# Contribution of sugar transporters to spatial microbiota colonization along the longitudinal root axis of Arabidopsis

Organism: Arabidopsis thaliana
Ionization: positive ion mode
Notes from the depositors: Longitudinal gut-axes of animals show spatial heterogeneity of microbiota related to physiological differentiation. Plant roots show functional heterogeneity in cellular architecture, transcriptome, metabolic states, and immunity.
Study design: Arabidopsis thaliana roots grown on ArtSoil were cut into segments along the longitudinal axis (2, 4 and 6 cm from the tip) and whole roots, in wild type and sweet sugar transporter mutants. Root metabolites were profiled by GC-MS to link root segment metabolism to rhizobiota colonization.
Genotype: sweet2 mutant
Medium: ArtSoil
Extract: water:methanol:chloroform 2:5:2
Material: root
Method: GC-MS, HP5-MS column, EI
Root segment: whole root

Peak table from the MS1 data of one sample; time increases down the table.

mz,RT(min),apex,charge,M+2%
252.1,21.95,3.5e3,-,-
241.1,21.95,3.4e3,-,-
257.0,21.95,3.1e3,1,-
101.0,21.95,3.1e3,-,-
233.0,21.95,3.1e3,-,-
333.1,21.95,3.0e3,1,23
220.1,21.95,2.7e3,-,-
132.0,21.95,2.7e3,-,-
259.0,21.95,2.6e3,-,-
156.0,21.95,2.5e3,-,-
237.0,21.95,2.5e3,-,-
113.0,21.95,2.4e3,-,-
109.0,21.95,2.4e3,-,-
190.0,21.95,2.4e3,-,-
158.0,21.95,2.2e3,-,-
234.0,21.95,2.2e3,-,-
175.0,21.95,2.2e3,-,-
295.0,21.95,2.2e3,-,-
183.0,21.95,2.0e3,-,-
345.1,21.95,2.0e3,-,-
317.1,21.95,1.9e3,-,-
227.0,21.95,1.7e3,-,-
289.1,21.95,1.7e3,-,-
323.1,21.95,1.6e3,-,-
232.1,21.95,7.4e3,-,-
236.1,21.95,3.9e3,-,-
116.0,21.95,2.8e3,-,-
247.1,21.95,2.0e3,1,-
301.1,21.95,1.8e3,1,-
305.1,21.99,5.9e3,-,-
230.1,21.99,5.8e3,-,-
318.1,21.99,5.5e3,-,-
319.1,21.99,4.9e3,-,-
293.1,21.99,3.1e3,-,-
306.1,21.99,2.5e3,-,-
433.2,22.00,5.4e3,1,28
320.1,22.00,2.3e3,-,-
354.2,22.15,9.7e3,-,-
450.2,22.15,2.0e3,-,-
413.0,22.15,1.7e3,-,-
151.0,22.15,1.7e3,-,-
205.0,22.15,6.2e3,-,-
265.0,22.15,6.1e3,-,-
403.0,22.15,2.6e3,-,-
489.1,22.15,2.2e3,-,-
319.1,22.15,1.9e3,-,-
353.0,22.15,1.6e3,-,-
369.1,22.15,1.2e4,-,-
504.1,22.15,9.5e3,-,-
327.0,22.15,8.6e3,1,-
401.0,22.15,7.4e3,1,-
505.1,22.15,6.3e3,1,20
325.0,22.15,4.9e3,-,-
279.0,22.15,4.4e3,-,-
339.1,22.15,3.9e3,-,-
145.0,22.15,3.6e3,-,-
371.1,22.15,3.6e3,1,18
417.0,22.15,2.5e3,1,19
235.0,22.15,2.5e3,-,-
250.9,22.15,2.5e3,-,-
280.0,22.15,2.3e3,-,-
577.2,22.15,2.2e3,1,-
326.0,22.15,2.1e3,-,-
475.0,22.15,2.0e3,1,-
359.0,22.15,1.9e3,1,-
285.0,22.15,1.6e3,1,-
340.0,22.15,1.6e3,-,-
267.0,22.16,1.2e4,1,-
415.0,22.16,7.4e3,1,-
370.1,22.16,4.8e3,-,-
399.0,22.16,3.6e3,1,-
206.1,22.16,2.7e3,-,-
460.9,22.16,2.2e3,-,-
266.0,22.16,2.0e3,-,-
243.1,22.18,3.2e3,-,-
271.1,22.18,2.8e3,-,-
231.0,22.18,1.9e3,-,-
361.2,22.18,1.2e4,1,15
211.0,22.18,1.7e3,-,-
169.0,22.19,5.3e3,-,-
258.0,22.19,1.7e3,-,-
315.1,22.19,4.4e3,1,-
230.1,22.19,2.9e3,-,-
299.0,22.19,2.5e3,1,-
203.0,22.32,1.8e3,-,-
295.0,22.57,1.6e3,-,-
361.1,22.65,1.7e3,-,-
119.0,22.67,5.2e3,-,-
134.0,22.68,3.8e3,-,-
234.0,22.75,1.7e3,-,-
361.2,22.75,1.0e4,1,18
264.0,22.75,4.3e3,-,-
169.0,22.75,3.8e3,-,-
271.1,22.75,3.1e3,1,-
232.0,22.75,2.7e3,-,-
218.1,22.75,6.7e3,-,-
129.0,22.75,5.4e3,-,-
243.1,22.75,3.4e3,1,-
157.0,22.75,1.8e3,-,-
305.1,22.76,1.8e3,-,-
155.0,22.76,2.2e3,-,-
145.0,22.87,2.3e3,-,-
399.0,22.87,2.0e3,-,-
325.9,22.87,1.6e3,-,-
343.0,22.88,4.8e3,1,17
505.1,22.88,4.8e3,1,15
265.0,22.88,4.4e3,-,-
205.0,22.88,3.8e3,-,-
279.0,22.88,3.2e3,-,-
402.0,22.88,2.3e3,-,-
339.0,22.88,2.0e3,-,-
206.1,22.88,1.9e3,-,-
433.0,22.88,1.8e3,-,-
503.1,22.88,1.2e4,1,-
369.1,22.88,8.9e3,1,25
267.0,22.88,8.5e3,1,-
415.0,22.88,5.5e3,1,28
324.9,22.88,3.4e3,-,-
299.0,22.88,2.7e3,1,-
475.0,22.88,1.6e3,-,-
401.0,22.88,4.7e3,-,-
403.0,22.88,2.2e3,1,-
405.0,22.93,2.4e3,-,-
487.2,23.05,5.5e3,1,-
297.1,23.20,6.4e3,1,-
232.0,23.21,5.0e3,-,-
122.0,23.32,1.7e3,-,-
105.0,23.32,4.8e3,-,-
175.1,23.32,2.6e3,-,-
95.1,23.32,7.0e3,-,-
121.0,23.32,6.3e3,-,-
119.0,23.32,6.2e3,-,-
81.1,23.32,5.9e3,-,-
145.1,23.32,5.8e3,-,-
107.1,23.32,5.3e3,-,-
159.1,23.32,5.1e3,-,-
161.1,23.32,4.7e3,-,-
109.1,23.32,4.4e3,-,-
130.0,23.32,3.6e3,-,-
93.0,23.32,3.6e3,-,-
203.1,23.32,3.1e3,-,-
123.1,23.32,3.0e3,-,-
189.0,23.32,2.9e3,-,-
157.0,23.32,2.7e3,-,-
156.0,23.32,2.4e3,-,-
457.4,23.32,2.1e3,-,-
151.0,23.32,1.8e3,-,-
247.2,23.32,1.6e3,1,-
162.0,23.32,1.6e3,-,-
382.4,23.33,1.5e4,1,10
367.3,23.33,6.5e3,1,14
472.4,23.33,6.1e3,1,14
255.1,23.33,5.6e3,1,-
342.2,23.33,4.7e3,-,-
163.0,23.33,4.5e3,-,-
143.0,23.33,3.6e3,-,-
160.1,23.33,3.6e3,-,-
261.2,23.33,3.3e3,1,-
120.0,23.33,3.2e3,-,-
111.1,23.33,3.1e3,-,-
173.1,23.33,2.9e3,-,-
146.1,23.33,2.7e3,-,-
137.0,23.33,2.5e3,-,-
155.0,23.33,2.4e3,-,-
233.1,23.33,2.2e3,-,-
215.1,23.33,2.0e3,-,-
259.1,23.33,2.0e3,-,-
108.0,23.33,1.9e3,-,-
158.0,23.33,1.9e3,-,-
199.1,23.33,1.8e3,-,-
289.2,23.33,1.8e3,1,-
171.0,23.33,1.7e3,-,-
201.1,23.33,1.6e3,-,-
213.1,23.33,2.7e3,-,-
106.0,23.33,1.8e3,-,-
273.2,23.33,1.7e3,-,-
232.1,23.33,3.5e3,-,-
258.1,23.34,2.7e3,-,-
361.1,23.34,2.0e3,-,-
257.1,23.34,3.5e3,-,-
243.0,23.34,1.6e3,-,-
239.1,23.51,2.3e3,-,-
110.0,23.51,1.7e3,-,-
95.1,23.52,6.0e3,-,-
171.1,23.52,2.0e3,-,-
81.0,23.52,8.4e3,-,-
159.1,23.52,6.6e3,-,-
139.1,23.52,4.8e3,1,-
161.1,23.52,4.4e3,-,-
121.0,23.52,4.4e3,-,-
67.0,23.52,4.0e3,-,-
215.1,23.52,3.5e3,-,-
354.3,23.52,3.3e3,-,-
173.1,23.52,3.2e3,-,-
120.0,23.52,2.9e3,-,-
123.1,23.52,2.8e3,-,-
158.0,23.52,2.5e3,-,-
372.2,23.52,2.3e3,-,-
146.0,23.52,2.3e3,-,-
201.1,23.52,1.8e3,-,-
